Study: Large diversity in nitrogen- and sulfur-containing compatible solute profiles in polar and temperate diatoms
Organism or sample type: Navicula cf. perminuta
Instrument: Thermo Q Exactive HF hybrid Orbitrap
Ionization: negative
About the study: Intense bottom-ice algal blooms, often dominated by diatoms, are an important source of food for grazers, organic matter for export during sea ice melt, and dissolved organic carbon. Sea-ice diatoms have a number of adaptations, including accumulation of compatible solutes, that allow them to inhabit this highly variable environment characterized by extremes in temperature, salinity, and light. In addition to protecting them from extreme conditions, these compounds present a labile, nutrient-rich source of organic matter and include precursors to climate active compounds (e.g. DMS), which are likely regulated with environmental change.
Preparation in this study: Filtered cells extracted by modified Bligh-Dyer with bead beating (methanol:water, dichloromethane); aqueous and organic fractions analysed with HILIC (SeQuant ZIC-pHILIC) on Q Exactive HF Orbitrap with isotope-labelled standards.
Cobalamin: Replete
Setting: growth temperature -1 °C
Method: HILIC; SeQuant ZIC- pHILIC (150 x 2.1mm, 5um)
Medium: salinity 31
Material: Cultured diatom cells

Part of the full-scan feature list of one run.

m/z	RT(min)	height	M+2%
83.024	0.08	2.4e7	-
122.035	0.08	1.1e7	-
145.051	0.08	1.1e7	-
131.035	0.08	9.0e6	-
85.998	0.08	7.6e6	-
136.051	0.08	7.6e6	-
65.997	0.08	6.3e6	-
82.029	0.08	5.5e6	-
157.051	0.08	5.0e6	-
108.019	0.08	4.8e6	-
171.067	0.08	4.0e6	-
86.024	0.08	4.0e6	-
98.024	0.08	3.2e6	-
96.959	0.08	3.1e6	-
69.008	0.08	2.9e6	-
99.925	0.08	1.8e6	-
88.987	0.08	1.7e6	-
75.008	0.08	1.6e6	-
72.992	0.08	1.6e6	-
110.024	0.08	1.4e6	-
114.019	0.08	1.3e6	-
74.024	0.08	1.2e6	-
100.003	0.08	9.4e5	-
112.039	0.08	8.4e5	-
100.039	0.08	8.1e5	-
61.987	0.10	5.6e7	-
116.928	0.10	3.4e7	-
156.012	0.10	1.6e7	5
80.964	0.10	9.8e6	-
109.999	0.10	4.9e6	-
117.928	0.10	3.7e6	-
216.854	0.10	2.9e6	-
71.013	0.10	2.4e6	-
184.007	0.10	2.1e6	-
115.003	0.10	1.7e6	-
88.003	0.10	1.1e6	-
60.983	0.10	1.0e6	-
112.998	0.10	1.0e6	-
115.920	0.10	9.8e5	-
87.008	0.10	8.8e5	-
72.008	0.10	7.7e5	-
73.028	0.10	6.9e5	-
60.008	0.13	4.7e6	-
85.028	0.13	8.6e5	-
106.040	0.14	3.8e6	-
96.959	0.14	1.2e6	-
283.265	0.16	1.9e6	-
114.935	0.16	1.1e6	-
61.000	0.16	8.5e5	-
117.928	0.17	1.5e6	-
212.075	0.19	1.3e8	4
255.233	0.21	1.8e6	-
106.040	0.32	5.8e6	-
107.035	0.32	1.4e6	-
132.056	0.32	7.3e5	-
194.906	0.41	1.7e6	-
60.983	0.43	1.1e6	-
60.983	0.47	9.4e5	-
60.983	0.52	1.0e6	-
83.024	0.55	2.7e6	-
82.040	0.55	1.2e6	-
61.987	0.57	2.8e6	-
65.013	0.57	1.2e6	-
106.040	0.62	1.4e7	-
107.035	0.62	2.3e6	-
109.040	0.62	1.9e6	-
91.029	0.62	1.7e6	-
132.056	0.62	1.6e6	-
82.040	0.62	1.1e6	-
120.056	0.62	1.0e6	-
145.051	0.62	9.4e5	-
92.024	0.62	9.3e5	-
105.045	0.62	7.9e5	-
130.040	0.62	6.8e5	-
133.051	0.62	6.8e5	-
123.055	0.62	6.7e5	-
61.001	0.63	1.1e6	-
60.983	0.68	1.1e6	-
117.928	0.72	1.1e6	-
60.983	0.75	1.1e6	-
61.000	0.80	1.2e6	-
106.040	0.82	8.0e6	-
83.024	0.82	2.2e6	-
107.035	0.82	1.6e6	-
109.040	0.82	1.1e6	-
91.029	0.82	9.4e5	-
65.013	0.82	8.5e5	-
82.040	0.82	7.8e5	-
132.056	0.82	7.6e5	-
145.051	0.82	7.2e5	-
61.987	0.87	2.9e6	-
61.000	0.93	1.2e6	-
76.969	0.96	9.8e5	-
60.983	1.02	9.9e5	-
109.040	1.07	1.0e6	-
61.987	1.12	2.9e6	-
107.035	1.16	8.5e5	-
60.983	1.23	1.2e6	-
249.977	1.26	7.2e5	-
61.987	1.33	3.1e6	-
61.001	1.40	1.3e6	-
60.983	1.47	1.1e6	-
61.987	1.49	2.8e6	-
109.040	1.63	9.7e5	-
83.024	1.72	1.6e6	-
60.983	1.74	1.2e6	-
61.000	1.78	1.1e6	-
106.040	1.81	8.7e6	-
107.035	1.81	2.1e6	-
132.056	1.81	1.4e6	-
249.186	1.81	1.4e6	-
91.029	1.81	8.1e5	-
120.056	1.81	7.9e5	-
130.040	1.81	7.4e5	-
105.045	1.81	6.7e5	-
247.171	1.83	5.0e7	2
162.982	1.83	1.7e6	-
293.176	1.84	1.1e6	-
118.992	1.84	1.1e6	-
333.208	1.87	4.4e7	3
199.170	1.87	2.1e7	-
315.197	1.87	7.7e5	-
107.035	1.89	1.3e6	-
337.239	1.92	9.6e5	-
186.154	1.95	1.4e6	-
60.983	1.95	1.1e6	-
171.138	1.96	2.6e6	13
173.118	1.98	8.6e5	-
172.139	1.99	3.1e6	-
157.123	2.01	7.8e6	-
61.001	2.04	1.1e6	-
60.983	2.04	1.1e6	-
76.969	2.06	9.2e5	-
143.107	2.10	3.9e6	-
309.208	2.12	7.3e5	-
351.218	2.15	1.0e7	3
61.987	2.18	3.2e6	-
61.987	2.22	2.5e6	-
349.203	2.22	1.6e6	-
129.091	2.24	1.8e6	-
106.040	2.25	4.0e6	-
107.035	2.25	9.8e5	-
132.056	2.25	7.4e5	-
61.987	2.32	2.8e6	-
115.075	2.44	5.0e6	-
106.040	2.49	4.2e6	-
60.983	2.50	1.2e6	-
107.035	2.50	1.0e6	-
61.000	2.53	1.2e6	-
60.983	2.57	1.2e6	-
106.040	2.60	3.0e6	-
61.987	2.61	2.8e6	-
91.021	2.68	7.4e6	-
124.990	2.68	2.5e6	-
96.959	2.68	1.6e6	-
237.125	2.68	1.0e6	-
121.029	2.69	1.6e7	-
101.060	2.69	4.3e6	-
209.045	2.69	3.8e6	-
178.027	2.69	1.5e6	-
357.062	2.69	1.4e6	-
172.061	2.71	3.4e6	-
61.987	2.72	3.5e6	-
61.000	2.72	1.3e6	-
194.906	2.77	1.4e6	-
166.054	2.89	1.3e6	-
106.040	2.92	4.3e6	-
107.035	2.92	1.0e6	-
109.040	2.92	8.4e5	-
83.024	2.94	1.4e6	-
60.983	2.98	1.1e6	-
61.987	3.18	3.3e6	-
60.983	3.20	1.2e6	-
60.983	3.31	1.1e6	-
61.001	3.35	9.9e5	-
106.040	3.37	4.7e6	-
61.987	3.37	2.8e6	-
114.935	3.37	7.4e5	-
84.950	3.49	7.2e5	-
82.953	3.58	1.8e6	-
106.040	3.63	4.8e6	-
83.024	3.63	1.6e6	-
109.040	3.63	8.7e5	-
60.983	3.68	1.1e6	-
61.987	3.75	2.9e6	-
205.160	3.82	6.7e5	-
87.008	3.85	1.2e6	-
116.928	3.86	3.3e6	-
60.983	3.86	1.3e6	-
106.040	3.89	5.9e6	-
107.035	3.89	1.2e6	-
109.040	3.89	9.6e5	-
132.056	3.89	7.4e5	-
145.051	3.89	7.1e5	-
91.029	3.89	6.9e5	-
76.969	3.91	1.3e6	-
60.983	3.94	1.0e6	-
63.991	4.15	1.1e6	-
61.987	4.17	1.5e8	-
146.965	4.17	2.1e6	-
